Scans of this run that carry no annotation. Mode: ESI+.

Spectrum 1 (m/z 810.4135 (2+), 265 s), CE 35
666.106 : 13, 680.092 : 49, 681.156 : 14, 722.659 : 14, 736.574 : 100, 737.638 : 25, 788.086 : 17, 789.049 : 5, 793.569 : 5, 801.753 : 27, 802.402 : 7, 1065.421 : 7, 1066.427 : 4, 1164.449 : 17, 1165.501 : 12, 1166.507 : 4, 1221.429 : 7, 1222.457 : 4

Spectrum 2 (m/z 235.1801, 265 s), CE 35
86.060 : 100, 166.103 : 11

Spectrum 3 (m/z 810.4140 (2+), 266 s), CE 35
665.855 : 10, 666.634 : 12, 679.768 : 42, 680.506 : 54, 722.581 : 19, 736.310 : 90, 737.029 : 100, 738.024 : 7, 787.773 : 19, 788.526 : 15, 793.150 : 13, 801.751 : 22, 1065.431 : 13, 1066.452 : 7, 1164.397 : 30, 1165.478 : 24, 1221.491 : 13, 1222.478 : 7

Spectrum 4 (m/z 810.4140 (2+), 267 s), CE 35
666.064 : 13, 680.077 : 47, 681.038 : 12, 722.420 : 6, 723.087 : 7, 727.986 : 4, 736.602 : 100, 737.530 : 22, 788.130 : 17, 793.118 : 6, 801.778 : 27, 802.531 : 7, 1065.403 : 8, 1164.438 : 18, 1165.509 : 11, 1166.539 : 5, 1221.533 : 7, 1222.521 : 5

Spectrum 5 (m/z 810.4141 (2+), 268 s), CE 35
665.863 : 7, 666.545 : 9, 680.076 : 55, 681.101 : 14, 722.616 : 14, 736.576 : 100, 737.587 : 22, 787.845 : 8, 788.477 : 12, 793.089 : 7, 793.814 : 5, 801.862 : 17, 994.307 : 5, 1065.472 : 9, 1164.493 : 19, 1165.500 : 14, 1221.450 : 7, 1222.578 : 6

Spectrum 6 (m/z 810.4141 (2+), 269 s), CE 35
665.865 : 8, 666.475 : 6, 679.803 : 27, 680.422 : 23, 681.111 : 11, 722.663 : 12, 736.628 : 100, 737.566 : 18, 788.116 : 14, 789.013 : 5, 793.542 : 6, 801.792 : 24, 802.528 : 6, 1065.500 : 8, 1066.478 : 5, 1164.467 : 20, 1165.447 : 10, 1221.595 : 7

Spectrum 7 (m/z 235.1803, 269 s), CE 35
86.072 : 100, 87.088 : 6, 166.076 : 13

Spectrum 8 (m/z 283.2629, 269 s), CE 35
93.072 : 5, 95.101 : 25, 97.032 : 7, 107.086 : 5, 109.081 : 19, 111.151 : 5, 121.123 : 15, 123.061 : 9, 135.117 : 22, 137.124 : 6, 151.161 : 6, 165.172 : 6, 169.023 : 4, 177.132 : 6, 191.235 : 5, 241.041 : 4, 247.257 : 58, 265.191 : 100

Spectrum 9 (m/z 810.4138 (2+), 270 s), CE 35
665.823 : 8, 666.579 : 7, 680.033 : 47, 681.038 : 8, 722.616 : 12, 736.528 : 100, 737.546 : 21, 788.097 : 17, 793.238 : 6, 794.227 : 5, 801.754 : 14, 994.338 : 5, 1065.498 : 9, 1066.401 : 4, 1164.425 : 19, 1165.529 : 14, 1221.447 : 7, 1222.488 : 4

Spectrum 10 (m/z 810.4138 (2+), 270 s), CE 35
666.149 : 14, 680.037 : 48, 681.077 : 12, 722.608 : 13, 723.599 : 5, 736.576 : 100, 737.555 : 25, 788.054 : 16, 793.107 : 4, 801.753 : 28, 802.441 : 7, 1065.466 : 7, 1066.529 : 5, 1164.443 : 19, 1165.456 : 12, 1166.521 : 5, 1221.553 : 6, 1222.503 : 7

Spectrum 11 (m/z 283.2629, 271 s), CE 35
95.089 : 24, 97.126 : 7, 109.121 : 20, 121.158 : 12, 123.164 : 10, 135.068 : 26, 149.137 : 19, 151.173 : 8, 155.129 : 4, 163.175 : 11, 169.189 : 6, 224.968 : 3, 241.179 : 5, 247.176 : 62, 265.168 : 100

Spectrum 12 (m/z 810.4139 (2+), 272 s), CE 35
665.925 : 13, 666.628 : 7, 680.074 : 81, 681.252 : 16, 722.619 : 24, 736.385 : 100, 737.116 : 93, 788.096 : 22, 789.012 : 7, 793.199 : 11, 801.838 : 27, 994.399 : 7, 1065.481 : 14, 1066.495 : 9, 1164.408 : 28, 1165.519 : 18, 1221.524 : 10, 1222.526 : 8

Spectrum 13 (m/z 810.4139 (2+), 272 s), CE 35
666.022 : 10, 680.071 : 43, 681.090 : 12, 722.637 : 13, 727.824 : 4, 736.648 : 100, 737.577 : 20, 788.036 : 13, 793.441 : 8, 801.809 : 26, 802.663 : 6, 994.346 : 5, 1065.328 : 7, 1066.433 : 5, 1164.483 : 19, 1165.506 : 12, 1221.489 : 7, 1222.553 : 5

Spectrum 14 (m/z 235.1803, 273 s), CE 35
86.079 : 100, 87.055 : 5, 166.084 : 13

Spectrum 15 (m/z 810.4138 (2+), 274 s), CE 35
665.881 : 19, 666.579 : 13, 679.798 : 46, 680.529 : 52, 722.286 : 14, 722.964 : 11, 736.353 : 100, 737.082 : 100, 787.794 : 16, 788.574 : 17, 793.123 : 12, 802.068 : 26, 994.416 : 10, 1065.518 : 14, 1164.425 : 36, 1165.509 : 24, 1221.516 : 15, 1222.611 : 11

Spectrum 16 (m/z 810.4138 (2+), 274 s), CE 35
666.076 : 11, 680.011 : 43, 681.052 : 11, 722.633 : 10, 728.260 : 5, 736.607 : 100, 737.582 : 16, 788.101 : 19, 793.182 : 4, 801.917 : 32, 994.339 : 5, 1065.405 : 9, 1066.498 : 4, 1164.474 : 17, 1165.499 : 12, 1166.602 : 4, 1221.555 : 6, 1222.515 : 4

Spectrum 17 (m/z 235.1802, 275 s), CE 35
86.017 : 100, 166.072 : 11

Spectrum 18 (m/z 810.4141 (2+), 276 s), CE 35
666.090 : 22, 680.186 : 90, 681.511 : 6, 722.639 : 20, 736.343 : 100, 737.136 : 99, 788.080 : 26, 793.143 : 9, 794.029 : 7, 801.813 : 25, 994.426 : 7, 1065.421 : 14, 1066.398 : 9, 1164.420 : 31, 1165.506 : 19, 1166.504 : 6, 1221.457 : 12, 1222.525 : 10

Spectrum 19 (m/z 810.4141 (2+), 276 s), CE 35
665.840 : 14, 666.552 : 10, 679.844 : 46, 680.574 : 46, 722.653 : 19, 736.308 : 81, 737.084 : 100, 788.124 : 27, 789.116 : 7, 793.478 : 10, 801.783 : 39, 802.527 : 11, 1065.418 : 12, 1066.521 : 8, 1164.511 : 27, 1165.479 : 18, 1221.497 : 10, 1222.553 : 8

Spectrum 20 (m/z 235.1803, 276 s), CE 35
86.038 : 100, 87.067 : 6, 166.077 : 12

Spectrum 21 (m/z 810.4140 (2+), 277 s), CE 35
666.105 : 21, 667.033 : 6, 680.032 : 89, 680.966 : 17, 722.559 : 22, 727.721 : 7, 736.331 : 100, 737.065 : 88, 788.234 : 28, 793.532 : 10, 802.120 : 17, 1065.459 : 16, 1066.452 : 8, 1164.455 : 30, 1165.494 : 19, 1166.529 : 6, 1221.454 : 12, 1222.528 : 8

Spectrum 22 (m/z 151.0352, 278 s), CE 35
109.982 : 100, 111.072 : 5, 127.913 : 4

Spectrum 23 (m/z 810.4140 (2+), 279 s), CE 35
666.170 : 13, 667.030 : 5, 680.252 : 44, 680.989 : 15, 722.880 : 14, 736.371 : 24, 737.080 : 100, 788.608 : 14, 801.609 : 5, 802.301 : 49, 803.039 : 5, 1065.554 : 7, 1066.425 : 6, 1164.432 : 13, 1165.496 : 20, 1166.505 : 7, 1221.472 : 6, 1222.533 : 10

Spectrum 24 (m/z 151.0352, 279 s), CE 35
109.956 : 100, 111.080 : 6, 127.907 : 4

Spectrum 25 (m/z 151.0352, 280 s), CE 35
111.948 : 100, 130.047 : 4, 131.956 : 3

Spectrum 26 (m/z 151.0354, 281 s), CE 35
109.984 : 100, 110.974 : 5, 127.900 : 4

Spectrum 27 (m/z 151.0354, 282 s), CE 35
111.148 : 5, 112.056 : 100, 129.902 : 5

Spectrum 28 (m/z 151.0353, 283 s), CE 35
109.990 : 100, 110.967 : 8, 127.882 : 5

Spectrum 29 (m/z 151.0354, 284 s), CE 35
109.956 : 100, 111.070 : 10, 127.943 : 4

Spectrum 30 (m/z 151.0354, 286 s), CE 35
109.961 : 100, 111.069 : 7, 127.868 : 4

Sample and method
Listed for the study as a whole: Jatropha curcas, blank sample
Mass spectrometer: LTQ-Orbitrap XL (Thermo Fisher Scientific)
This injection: tissue: fruit; organism: Jatropha curcas; dev stage: stage 1 (female flower-buds); isolate: KDRI2022_SE15_JC0001
Dataset: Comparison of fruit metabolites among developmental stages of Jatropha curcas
